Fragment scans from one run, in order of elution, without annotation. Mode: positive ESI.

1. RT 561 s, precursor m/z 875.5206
(103.068,57)
(104.105,153)
(146.979,62)
(184.071,151)
(208.064,51)
(265.997,67)
(266.992,63)
(268.001,621)
(269.002,123)
(275.962,53)
(281.983,142)
(283.960,73)
(283.999,1000)
(285.001,65)
(285.984,84)
(303.993,60)
(305.901,52)
(305.981,327)
(322.014,180)
(479.318,69)
(479.362,51)
(502.329,57)
(506.232,64)
(508.295,51)
(526.337,51)
(562.258,100)
(564.222,64)
(575.445,52)
(575.509,209)
(576.505,271)
(584.246,104)
(586.243,58)
(599.498,51)
(701.356,50)
(782.406,51)
(840.480,72)

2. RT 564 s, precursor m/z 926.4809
(87.084,61)
(123.114,43)
(184.042,66)
(184.072,1000)
(185.072,60)
(283.995,121)
(305.982,132)
(309.039,62)
(317.043,42)
(322.009,40)
(324.997,79)
(337.269,84)
(343.817,59)
(377.137,43)
(751.384,50)
(758.582,156)
(759.429,45)
(759.560,47)
(760.585,76)
(780.538,94)

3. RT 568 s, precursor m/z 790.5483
(125.006,43)
(131.089,46)
(164.012,76)
(184.032,46)
(184.073,1000)
(185.080,157)
(186.077,102)
(337.273,194)
(338.282,113)
(339.286,128)
(457.146,50)
(605.534,75)
(606.565,48)

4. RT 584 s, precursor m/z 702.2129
(109.101,45)
(149.044,82)
(167.057,319)
(174.857,44)
(184.075,441)
(223.064,555)
(224.064,168)
(225.041,219)
(226.790,43)
(266.998,130)
(281.049,157)
(282.025,42)
(283.044,73)
(285.009,428)
(286.011,127)
(287.003,62)
(297.081,84)
(298.078,75)
(299.060,380)
(300.059,128)
(301.055,70)
(341.014,98)
(343.016,82)
(355.067,1000)
(356.072,306)
(357.069,166)
(358.071,63)
(359.024,332)
(360.039,194)
(361.025,103)
(371.095,250)
(372.107,96)
(373.093,73)
(385.377,40)
(429.084,168)
(430.090,54)

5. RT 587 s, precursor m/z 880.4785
(102.075,39)
(190.901,58)
(206.057,37)
(265.988,42)
(268.007,35)
(268.995,37)
(282.000,30)
(283.998,119)
(285.004,106)
(289.983,33)
(290.987,33)
(303.987,82)
(305.940,67)
(305.982,1000)
(306.980,117)
(330.846,32)
(551.125,32)
(562.266,32)
(577.547,31)
(580.265,43)
(602.245,34)
(638.206,37)
(805.456,45)
(842.520,30)
(880.484,173)

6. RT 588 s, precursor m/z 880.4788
(95.084,66)
(240.103,55)
(246.919,77)
(257.966,59)
(260.918,89)
(268.004,288)
(269.000,66)
(283.996,123)
(285.002,153)
(286.004,67)
(303.995,77)
(305.981,1000)
(306.982,218)
(307.971,84)
(322.006,82)
(323.025,66)
(482.224,58)
(506.872,59)
(528.150,57)
(576.507,111)
(859.497,60)
(880.478,334)

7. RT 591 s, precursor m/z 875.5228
(102.092,100)
(184.066,64)
(268.003,1000)
(269.006,150)
(269.993,52)
(280.937,49)
(281.978,71)
(283.999,774)
(285.001,161)
(303.986,80)
(305.980,85)
(318.929,55)
(322.016,93)
(323.018,48)
(463.078,47)
(493.097,55)
(506.231,51)
(562.259,70)
(563.275,56)
(564.233,74)
(573.418,49)
(575.504,273)
(576.508,95)
(577.520,98)
(590.246,46)
(599.497,51)
(601.234,64)
(840.498,51)

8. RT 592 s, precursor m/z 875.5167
(172.070,41)
(184.073,52)
(185.074,64)
(193.077,42)
(264.242,43)
(268.004,533)
(269.003,99)
(270.008,42)
(281.989,62)
(283.996,1000)
(285.001,99)
(286.002,47)
(303.974,42)
(305.980,90)
(309.036,42)
(313.261,45)
(322.014,178)
(323.016,56)
(324.014,69)
(339.285,51)
(392.143,45)
(401.139,41)
(403.055,38)
(448.237,47)
(506.241,45)
(507.259,50)
(561.210,51)
(562.261,136)
(563.249,80)
(564.256,56)
(575.495,328)
(576.517,78)
(585.236,51)
(586.240,61)
(858.504,92)
(872.696,39)

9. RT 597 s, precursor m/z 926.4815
(184.024,73)
(184.041,78)
(184.071,1000)
(185.057,71)
(185.075,61)
(190.893,40)
(268.005,122)
(283.997,138)
(305.975,66)
(306.981,65)
(355.074,45)
(384.729,54)
(409.285,47)
(722.473,40)
(758.560,170)
(759.572,100)
(780.560,73)

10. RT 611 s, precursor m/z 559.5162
(243.125,54)
(559.520,1000)

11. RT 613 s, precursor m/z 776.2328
(146.981,132)
(167.055,260)
(184.070,194)
(223.060,663)
(224.065,188)
(225.054,180)
(239.091,103)
(281.054,178)
(285.012,146)
(295.088,78)
(297.081,264)
(299.063,566)
(300.065,138)
(301.053,164)
(314.113,77)
(337.283,108)
(339.296,97)
(341.022,182)
(342.017,101)
(355.069,1000)
(356.072,301)
(357.067,241)
(358.070,72)
(359.026,362)
(360.026,249)
(361.023,113)
(362.019,81)
(371.101,565)
(372.110,169)
(373.096,175)
(416.043,122)
(429.093,336)
(430.083,77)
(445.113,117)
(503.098,108)
(505.099,78)

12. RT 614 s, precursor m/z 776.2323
(146.986,57)
(149.043,100)
(167.055,122)
(184.072,67)
(223.063,549)
(224.060,67)
(225.042,151)
(239.094,91)
(267.006,47)
(281.051,136)
(282.044,55)
(285.009,171)
(286.016,47)
(297.082,189)
(298.082,54)
(299.064,407)
(300.059,96)
(301.056,72)
(341.021,42)
(355.071,1000)
(356.070,382)
(357.023,44)
(357.066,196)
(359.026,386)
(360.030,151)
(371.100,511)
(372.104,187)
(373.089,53)
(374.082,54)
(429.087,363)
(430.092,112)
(432.073,41)
(445.119,136)
(446.128,41)
(447.098,47)
(503.111,71)

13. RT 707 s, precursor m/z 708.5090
(80.946,25)
(380.956,24)
(383.136,30)
(439.208,127)
(440.207,45)
(495.191,42)
(495.265,764)
(496.164,23)
(496.266,211)
(497.206,22)
(497.272,54)
(551.327,1000)
(552.248,36)
(552.331,311)
(553.330,94)
(607.392,668)
(608.397,348)
(609.397,94)
(663.339,32)
(663.454,341)
(664.461,164)
(665.449,44)
(665.490,20)

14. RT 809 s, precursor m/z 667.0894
(214.919,81)
(540.006,114)
(540.742,49)
(610.127,52)
(622.033,1000)
(623.036,175)
(625.035,47)

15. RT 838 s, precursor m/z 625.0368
(331.956,22)
(393.969,31)
(413.977,32)
(455.987,30)
(475.993,27)
(477.991,51)
(540.005,139)
(541.007,31)
(558.014,47)
(622.028,1000)
(623.033,247)

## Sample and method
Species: Mus musculus
MS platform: maXis
Extract: methanol-water (7:3)
Background: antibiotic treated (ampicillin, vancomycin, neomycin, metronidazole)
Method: C18 reverse phase, ESI positive, maXis Impact HD
Health: healthy
Title: Antibiotic Mice All Tissue
